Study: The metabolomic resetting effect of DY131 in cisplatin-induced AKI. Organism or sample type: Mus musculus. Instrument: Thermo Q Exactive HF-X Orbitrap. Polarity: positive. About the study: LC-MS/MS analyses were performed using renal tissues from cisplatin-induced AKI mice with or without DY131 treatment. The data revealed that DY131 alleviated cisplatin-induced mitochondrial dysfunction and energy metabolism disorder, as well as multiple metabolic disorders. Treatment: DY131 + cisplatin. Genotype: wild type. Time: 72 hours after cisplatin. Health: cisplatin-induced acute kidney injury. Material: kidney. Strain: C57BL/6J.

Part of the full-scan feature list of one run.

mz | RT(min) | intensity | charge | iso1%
137.0 | 10.63 | 7.5e4 | - | -
247.1 | 10.63 | 1.2e4 | - | -
197.1 | 10.63 | 1.1e4 | - | -
322.2 | 10.63 | 3.9e3 | - | -
105.1 | 10.65 | 1.5e4 | - | -
363.0 | 10.65 | 5.2e3 | - | -
220.1 | 10.65 | 3.6e3 | - | -
907.8 | 10.66 | 5.7e3 | - | -
179.1 | 10.68 | 1.2e4 | - | -
375.1 | 10.68 | 7.3e3 | - | -
256.3 | 10.70 | 5.2e4 | - | -
113.1 | 10.70 | 3.3e4 | - | -
219.0 | 10.70 | 3.5e3 | - | -
137.0 | 10.71 | 9.4e4 | - | -
177.1 | 10.71 | 2.2e4 | - | -
900.8 | 10.71 | 9.5e3 | 1 | 81
904.8 | 10.71 | 8.3e3 | - | -
420.3 | 10.71 | 4.4e3 | - | -
140.1 | 10.73 | 9.0e4 | - | -
212.2 | 10.73 | 6.7e4 | - | -
792.6 | 10.73 | 3.2e4 | 1 | 67
902.8 | 10.73 | 2.4e4 | 1 | 56
265.1 | 10.73 | 2.2e4 | - | -
782.6 | 10.73 | 1.8e4 | - | -
247.1 | 10.73 | 9.4e3 | - | -
198.1 | 10.73 | 8.7e3 | - | -
923.7 | 10.73 | 8.3e3 | - | -
524.4 | 10.73 | 4.9e3 | - | -
818.6 | 10.75 | 9.4e3 | - | -
786.6 | 10.75 | 5.1e3 | - | -
170.1 | 10.78 | 3.1e4 | - | -
876.8 | 10.78 | 7.9e3 | 1 | 61
87.1 | 10.80 | 2.8e5 | - | -
212.2 | 10.80 | 7.5e4 | - | -
199.2 | 10.80 | 3.5e4 | - | -
734.6 | 10.80 | 6.0e3 | - | -
465.0 | 10.80 | 4.4e3 | - | -
97.1 | 10.81 | 8.0e4 | - | -
257.3 | 10.81 | 8.5e3 | - | -
201.1 | 10.81 | 4.0e3 | - | -
153.1 | 10.86 | 6.1e4 | - | -
142.1 | 10.86 | 2.5e4 | - | -
184.1 | 10.88 | 8.1e3 | - | -
194.2 | 10.90 | 1.0e5 | - | -
177.1 | 10.90 | 1.6e4 | - | -
323.2 | 10.90 | 4.5e3 | - | -
105.1 | 10.91 | 1.7e4 | - | -
269.1 | 10.91 | 1.1e4 | - | -
298.2 | 10.91 | 5.9e3 | - | -
252.2 | 10.93 | 1.2e4 | - | -
241.1 | 10.93 | 7.3e3 | - | -
239.1 | 10.95 | 1.4e4 | - | -
213.2 | 10.95 | 1.4e4 | - | -
189.1 | 10.95 | 6.2e3 | - | -
329.1 | 10.95 | 5.2e3 | - | -
219.0 | 10.95 | 4.2e3 | - | -
142.1 | 10.96 | 5.2e4 | - | -
186.1 | 10.96 | 9.1e3 | - | -
365.1 | 10.96 | 4.9e3 | - | -
291.1 | 10.98 | 1.3e4 | - | -
256.3 | 10.99 | 5.3e4 | 1 | 21
167.1 | 10.99 | 4.9e4 | - | -
74.1 | 10.99 | 3.5e4 | - | -
224.2 | 10.99 | 2.2e4 | - | -
686.2 | 10.99 | 5.7e3 | - | -
104.1 | 11.01 | 3.7e5 | - | -
258.1 | 11.01 | 3.2e4 | - | -
85.1 | 11.01 | 2.4e4 | - | -
160.9 | 11.01 | 1.9e4 | - | -
198.1 | 11.01 | 1.1e4 | - | -
307.0 | 11.01 | 1.1e4 | - | -
294.2 | 11.01 | 9.3e3 | - | -
241.0 | 11.01 | 8.0e3 | - | -
417.1 | 11.01 | 5.4e3 | - | -
194.2 | 11.03 | 1.2e5 | - | -
153.1 | 11.03 | 6.9e4 | - | -
80.0 | 11.03 | 3.9e4 | - | -
247.1 | 11.03 | 1.4e4 | - | -
78.9 | 11.03 | 7.9e3 | - | -
203.0 | 11.03 | 6.4e3 | - | -
812.5 | 11.03 | 6.4e3 | - | -
252.2 | 11.04 | 1.7e4 | - | -
208.2 | 11.06 | 2.0e5 | - | -
251.0 | 11.06 | 1.5e4 | - | -
338.1 | 11.06 | 1.1e4 | - | -
197.1 | 11.07 | 1.3e4 | - | -
808.6 | 11.07 | 1.1e4 | - | -
323.2 | 11.07 | 6.6e3 | - | -
734.6 | 11.07 | 6.1e3 | - | -
167.1 | 11.09 | 6.5e4 | - | -
179.0 | 11.11 | 1.9e4 | - | -
179.1 | 11.11 | 1.7e4 | - | -
223.0 | 11.11 | 5.8e3 | - | -
296.2 | 11.11 | 5.8e3 | - | -
169.1 | 11.12 | 2.3e5 | - | -
182.1 | 11.12 | 3.8e4 | - | -
81.0 | 11.12 | 1.1e4 | - | -
192.1 | 11.12 | 8.5e3 | - | -
95.1 | 11.14 | 5.4e4 | - | -
236.1 | 11.14 | 3.2e4 | - | -
257.3 | 11.14 | 1.5e4 | - | -
198.1 | 11.14 | 1.4e4 | - | -
231.0 | 11.14 | 1.1e4 | - | -
432.2 | 11.14 | 1.1e4 | - | -
260.2 | 11.14 | 9.9e3 | - | -
415.2 | 11.14 | 7.3e3 | - | -
167.1 | 11.15 | 6.9e4 | - | -
334.1 | 11.15 | 5.7e3 | - | -
218.1 | 11.17 | 5.0e3 | - | -
137.0 | 11.18 | 3.2e5 | - | -
208.2 | 11.18 | 2.1e5 | - | -
182.1 | 11.18 | 3.8e4 | - | -
91.1 | 11.18 | 1.8e4 | - | -
225.0 | 11.18 | 1.7e4 | - | -
248.1 | 11.18 | 8.2e3 | - | -
347.1 | 11.18 | 6.6e3 | - | -
284.1 | 11.18 | 6.2e3 | - | -
113.1 | 11.20 | 5.2e4 | - | -
352.3 | 11.20 | 7.2e3 | - | -
169.1 | 11.22 | 2.4e5 | - | -
224.2 | 11.22 | 2.0e4 | - | -
200.1 | 11.22 | 1.7e4 | - | -
206.1 | 11.22 | 1.3e4 | - | -
241.1 | 11.22 | 1.2e4 | - | -
233.9 | 11.22 | 1.2e4 | - | -
279.2 | 11.22 | 7.7e3 | - | -
264.0 | 11.22 | 6.7e3 | - | -
104.1 | 11.23 | 3.4e5 | - | -
289.3 | 11.23 | 3.6e4 | - | -
85.1 | 11.23 | 3.0e4 | - | -
322.1 | 11.23 | 1.3e4 | - | -
161.1 | 11.23 | 1.1e4 | - | -
145.1 | 11.23 | 7.4e3 | - | -
192.1 | 11.23 | 6.7e3 | - | -
137.0 | 11.25 | 3.3e5 | - | -
141.1 | 11.25 | 3.8e4 | - | -
203.0 | 11.25 | 8.4e3 | - | -
194.2 | 11.26 | 1.2e5 | - | -
265.1 | 11.26 | 1.2e4 | - | -
324.1 | 11.26 | 1.0e4 | - | -
768.6 | 11.26 | 8.8e3 | - | -
298.2 | 11.26 | 6.5e3 | - | -
420.3 | 11.26 | 6.5e3 | - | -
212.2 | 11.28 | 1.4e5 | - | -
269.1 | 11.28 | 2.7e4 | - | -
311.2 | 11.28 | 1.4e4 | - | -
183.1 | 11.28 | 1.2e4 | - | -
167.2 | 11.30 | 7.8e4 | - | -
184.1 | 11.30 | 1.3e4 | - | -
338.2 | 11.30 | 1.0e4 | - | -
433.3 | 11.30 | 7.6e3 | - | -
302.1 | 11.30 | 7.4e3 | - | -
75.1 | 11.30 | 6.8e3 | - | -
524.4 | 11.30 | 6.6e3 | - | -
282.2 | 11.30 | 6.1e3 | - | -
208.2 | 11.31 | 2.1e5 | - | -
243.1 | 11.31 | 4.7e4 | - | -
783.6 | 11.31 | 1.4e4 | 1 | 55
703.6 | 11.31 | 1.1e4 | - | -
235.2 | 11.31 | 6.7e3 | - | -
760.6 | 11.33 | 1.4e4 | - | -
758.2 | 11.33 | 7.3e3 | - | -
182.1 | 11.34 | 3.6e4 | - | -
198.2 | 11.34 | 1.6e4 | - | -
176.1 | 11.34 | 6.8e3 | - | -
104.1 | 11.36 | 3.1e5 | - | -
256.3 | 11.36 | 7.1e4 | - | -
175.1 | 11.36 | 6.9e3 | - | -
278.1 | 11.36 | 6.3e3 | - | -
189.1 | 11.36 | 5.7e3 | - | -
496.3 | 11.37 | 1.1e4 | - | -
313.2 | 11.37 | 8.4e3 | - | -
265.1 | 11.37 | 8.1e3 | - | -
304.1 | 11.37 | 6.8e3 | - | -
124.1 | 11.39 | 8.0e4 | - | -
95.1 | 11.39 | 4.7e4 | - | -
806.6 | 11.39 | 2.9e4 | 1 | 61
223.1 | 11.39 | 8.9e3 | - | -
169.1 | 11.41 | 2.1e5 | - | -
364.1 | 11.41 | 3.1e4 | - | -
257.3 | 11.41 | 1.6e4 | - | -
759.6 | 11.41 | 1.1e4 | - | -
734.6 | 11.41 | 8.7e3 | - | -
766.5 | 11.41 | 7.4e3 | - | -
187.1 | 11.42 | 5.6e4 | - | -
179.0 | 11.42 | 2.7e4 | - | -
810.6 | 11.42 | 1.0e4 | - | -
137.0 | 11.44 | 3.2e5 | - | -
288.3 | 11.44 | 1.9e5 | 1 | 19
198.2 | 11.44 | 1.5e4 | - | -
686.2 | 11.44 | 6.0e3 | - | -
758.6 | 11.45 | 1.9e4 | - | -
323.2 | 11.45 | 8.5e3 | - | -
234.2 | 11.45 | 5.5e3 | - | -
265.1 | 11.47 | 9.9e3 | - | -
612.2 | 11.47 | 5.3e3 | - | -
179.1 | 11.49 | 2.3e4 | - | -
169.1 | 11.50 | 2.2e5 | - | -
82.1 | 11.50 | 1.2e4 | - | -
205.1 | 11.50 | 9.7e3 | - | -
